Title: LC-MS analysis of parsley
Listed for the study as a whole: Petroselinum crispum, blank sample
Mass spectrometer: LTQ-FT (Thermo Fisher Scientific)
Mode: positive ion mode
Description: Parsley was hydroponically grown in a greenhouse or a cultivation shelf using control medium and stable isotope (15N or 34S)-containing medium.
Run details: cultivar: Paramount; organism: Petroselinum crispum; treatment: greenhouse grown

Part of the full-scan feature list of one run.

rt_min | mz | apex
44.68 | 465.104 | 5.1e4
44.68 | 635.275 | 3.5e4
44.68 | 947.436 | 3.2e4
44.74 | 488.307 | 1.6e5
44.74 | 697.158 | 1.3e5
44.74 | 497.114 | 1.3e5
44.74 | 475.144 | 4.1e4
44.74 | 387.202 | 3.6e4
44.74 | 456.244 | 3.1e4
44.74 | 449.105 | 2.8e4
44.80 | 478.155 | 1.7e5
44.80 | 677.193 | 1.4e5
44.80 | 401.180 | 1.3e5
44.80 | 738.207 | 1.1e5
44.80 | 659.181 | 7.6e4
44.80 | 419.190 | 3.9e4
44.80 | 448.218 | 3.0e4
44.80 | 725.162 | 2.6e4
44.88 | 518.353 | 1.9e5
44.88 | 633.240 | 9.1e4
44.88 | 458.195 | 7.1e4
44.88 | 495.276 | 5.4e4
44.88 | 429.140 | 4.5e4
44.88 | 383.170 | 3.1e4
44.95 | 465.232 | 2.1e5
44.95 | 622.197 | 9.4e4
44.95 | 729.319 | 4.9e4
44.95 | 363.165 | 4.4e4
45.01 | 389.181 | 9.9e4
45.01 | 543.175 | 7.2e4
45.01 | 287.221 | 2.2e4
45.01 | 446.300 | 1.6e4
45.06 | 699.381 | 8.3e4
45.06 | 634.237 | 4.3e4
45.06 | 825.173 | 4.3e4
45.06 | 480.210 | 1.9e4
45.13 | 476.212 | 2.0e5
45.13 | 434.201 | 1.7e5
45.13 | 573.294 | 1.5e5
45.13 | 629.260 | 1.1e5
45.13 | 648.215 | 8.4e4
45.13 | 685.399 | 4.1e4
45.13 | 710.417 | 3.9e4
45.13 | 392.287 | 1.4e4
45.21 | 485.129 | 5.5e4
45.21 | 511.146 | 5.3e4
45.21 | 697.364 | 4.4e4
45.21 | 339.092 | 4.3e4
45.21 | 683.382 | 2.8e4
45.21 | 653.286 | 2.8e4
45.28 | 701.397 | 7.4e4
45.28 | 463.124 | 4.9e4
45.28 | 635.278 | 2.4e4
45.33 | 348.202 | 1.9e5
45.33 | 520.203 | 1.7e5
45.33 | 637.141 | 1.1e5
45.33 | 815.213 | 9.6e4
45.33 | 430.265 | 8.7e4
45.33 | 700.381 | 3.1e4
45.41 | 427.160 | 1.3e5
45.41 | 444.187 | 9.3e4
45.41 | 594.352 | 5.4e4
45.41 | 313.164 | 2.9e4
45.47 | 473.202 | 5.1e4
45.53 | 415.160 | 1.9e5
45.53 | 865.337 | 1.9e5
45.53 | 611.160 | 8.8e4
45.53 | 406.244 | 4.5e4
45.53 | 771.407 | 3.4e4
45.59 | 724.230 | 1.5e5
45.59 | 290.086 | 1.1e5
45.59 | 231.050 | 5.5e4
45.65 | 249.060 | 2.2e5
45.65 | 651.156 | 2.0e5
45.65 | 739.265 | 1.7e5
45.65 | 661.160 | 1.4e5
45.65 | 453.192 | 1.1e5
45.65 | 437.218 | 9.2e4
45.65 | 377.087 | 7.5e4
45.65 | 395.098 | 6.4e4
45.65 | 493.134 | 6.4e4
45.65 | 537.146 | 5.8e4
45.65 | 451.062 | 3.7e4
45.70 | 555.278 | 1.6e5
45.70 | 562.380 | 1.5e5
45.70 | 631.209 | 1.4e5
45.70 | 573.166 | 1.1e5
45.70 | 509.106 | 9.4e4
45.70 | 361.095 | 6.5e4
45.70 | 341.139 | 6.4e4
45.70 | 523.348 | 3.6e4
45.76 | 665.283 | 2.1e5
45.76 | 617.320 | 1.7e5
45.76 | 433.112 | 1.3e5
45.76 | 696.436 | 1.3e5
45.76 | 532.333 | 6.3e4
45.76 | 532.204 | 3.8e4
45.82 | 589.192 | 2.2e5
45.82 | 516.208 | 1.8e5
45.82 | 458.166 | 4.6e4
45.88 | 522.291 | 7.6e4
45.88 | 565.448 | 2.1e4
45.92 | 271.060 | 9.2e4
45.92 | 564.799 | 2.3e4
45.92 | 565.508 | 1.7e4
45.97 | 113.033 | 3.8e4
45.97 | 567.534 | 2.4e4
45.97 | 565.386 | 2.4e4
46.03 | 434.176 | 1.3e5
46.03 | 671.253 | 1.1e5
46.03 | 849.990 | 3.0e4
46.03 | 565.479 | 2.9e4
46.03 | 417.177 | 2.4e4
46.09 | 508.239 | 3.8e4
46.09 | 1129.691 | 2.2e4
46.14 | 482.260 | 8.9e4
46.19 | 371.207 | 1.5e5
46.19 | 339.092 | 6.0e4
46.19 | 771.402 | 4.6e4
46.19 | 266.232 | 3.1e4
46.25 | 725.158 | 1.2e5
46.25 | 475.218 | 5.8e4
46.25 | 672.253 | 5.7e4
46.31 | 611.234 | 1.4e5
46.31 | 474.292 | 1.2e5
46.31 | 360.165 | 1.1e5
46.31 | 609.218 | 6.6e4
46.31 | 628.260 | 5.5e4
46.31 | 506.223 | 5.1e4
46.38 | 783.198 | 1.3e5
46.38 | 661.349 | 1.2e5
46.38 | 503.191 | 5.9e4
46.38 | 690.626 | 3.7e4
46.44 | 599.304 | 1.7e5
46.44 | 411.129 | 1.3e5
46.44 | 467.285 | 1.3e5
46.44 | 462.233 | 9.1e4
46.49 | 1023.298 | 1.8e5
46.49 | 463.123 | 1.3e5
46.49 | 481.244 | 1.2e5
46.49 | 695.293 | 1.2e5
46.49 | 531.302 | 1.0e5
46.49 | 503.322 | 5.7e4
46.49 | 520.313 | 4.2e4
46.56 | 569.262 | 3.0e4
46.61 | 610.305 | 4.8e4
46.66 | 562.213 | 1.6e5
46.66 | 1065.311 | 8.7e4
46.66 | 545.186 | 6.3e4
46.66 | 699.382 | 5.8e4
46.66 | 1035.286 | 2.8e4
46.71 | 612.251 | 1.4e5
46.71 | 589.192 | 9.4e4
46.71 | 425.094 | 7.3e4
46.71 | 903.218 | 6.2e4
46.71 | 624.230 | 4.4e4
46.71 | 287.222 | 1.9e4
46.77 | 770.457 | 1.4e5
46.77 | 398.218 | 9.4e4
46.77 | 430.134 | 5.9e4
46.77 | 862.466 | 4.9e4
46.84 | 813.208 | 1.7e5
46.84 | 1261.309 | 1.5e5
46.84 | 845.440 | 8.6e4
46.84 | 417.176 | 3.0e4
46.84 | 249.060 | 1.4e4
46.93 | 508.238 | 1.1e5
46.93 | 432.262 | 4.3e4
46.93 | 388.160 | 3.9e4
46.93 | 1264.325 | 1.9e4
47.00 | 225.097 | 6.8e4
47.00 | 538.359 | 5.2e4
47.00 | 594.964 | 2.2e4
47.00 | 119.036 | 2.0e4
47.00 | 594.930 | 1.6e4
47.06 | 553.285 | 3.6e4
47.16 | 518.317 | 7.5e4
47.16 | 632.252 | 5.4e4
47.16 | 651.433 | 1.6e4
47.23 | 548.348 | 1.9e5
47.23 | 498.255 | 1.6e5
47.23 | 525.269 | 8.5e4
47.23 | 503.289 | 8.1e4
47.23 | 465.140 | 6.2e4
47.23 | 449.108 | 5.0e4
47.23 | 1161.333 | 4.7e4
47.23 | 537.125 | 3.9e4
47.23 | 475.215 | 2.7e4
47.23 | 395.191 | 2.1e4
47.29 | 510.254 | 2.0e5
47.29 | 339.092 | 1.1e5
47.29 | 635.270 | 6.6e4
47.34 | 1245.314 | 1.6e5
47.34 | 492.244 | 1.0e5
47.34 | 783.197 | 4.8e4
47.34 | 729.280 | 4.5e4
47.41 | 401.235 | 2.5e4
47.47 | 476.251 | 1.0e5
47.47 | 477.140 | 7.1e4
47.47 | 1215.308 | 6.7e4
